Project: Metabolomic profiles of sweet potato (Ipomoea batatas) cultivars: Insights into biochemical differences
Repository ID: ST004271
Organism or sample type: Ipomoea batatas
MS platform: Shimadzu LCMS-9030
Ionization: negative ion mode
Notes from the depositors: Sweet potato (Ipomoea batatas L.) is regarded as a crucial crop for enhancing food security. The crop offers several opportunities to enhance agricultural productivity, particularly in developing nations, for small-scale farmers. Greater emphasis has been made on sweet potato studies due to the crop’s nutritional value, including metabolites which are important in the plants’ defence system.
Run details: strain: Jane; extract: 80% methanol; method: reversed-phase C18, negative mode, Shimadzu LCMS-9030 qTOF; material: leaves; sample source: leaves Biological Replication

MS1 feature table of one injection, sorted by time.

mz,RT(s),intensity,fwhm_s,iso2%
331.1225,253,1.1e3,5,-
335.1174,253,2.7e3,5,-
706.2080,253,2.7e3,5,-
661.2143,253,2.1e3,5,-
513.2031,253,1.9e3,8,-
659.2712,253,1.2e3,4,-
525.2341,253,1.2e3,3,-
467.2143,253,4.5e3,5,-
707.2928,253,2.7e3,10,-
407.0545,253,1.9e3,11,-
313.1149,253,1.8e3,5,-
639.2252,253,1.4e3,2,-
713.3054,253,1.2e3,9,-
491.1970,253,1.2e3,2,-
467.0753,253,1.1e3,10,-
666.2857,254,3.4e3,6,-
443.2406,254,2.1e3,2,-
291.0912,254,1.6e3,6,-
876.3386,254,1.4e3,7,-
438.1592,254,2.8e3,5,-
573.2398,254,1.8e3,5,-
353.0674,254,1.6e3,8,-
533.2036,254,1.4e3,6,-
699.2651,254,1.2e3,5,-
675.2680,254,1.1e3,8,-
797.2691,254,2.5e3,6,-
275.1139,254,2.3e3,4,-
560.1873,254,1.7e3,6,-
639.2699,254,1.2e3,5,-
617.2248,254,3.9e3,6,-
501.2349,254,3.8e3,6,-
535.2575,254,2.3e3,4,-
453.2213,254,1.4e3,4,-
625.1561,254,1.3e3,3,-
507.2456,254,1.3e3,2,-
711.2884,254,1.2e3,4,-
707.2928,255,2.7e3,10,-
701.2827,255,2.0e3,5,-
557.2611,255,1.8e3,5,-
745.2732,255,3.2e3,8,-
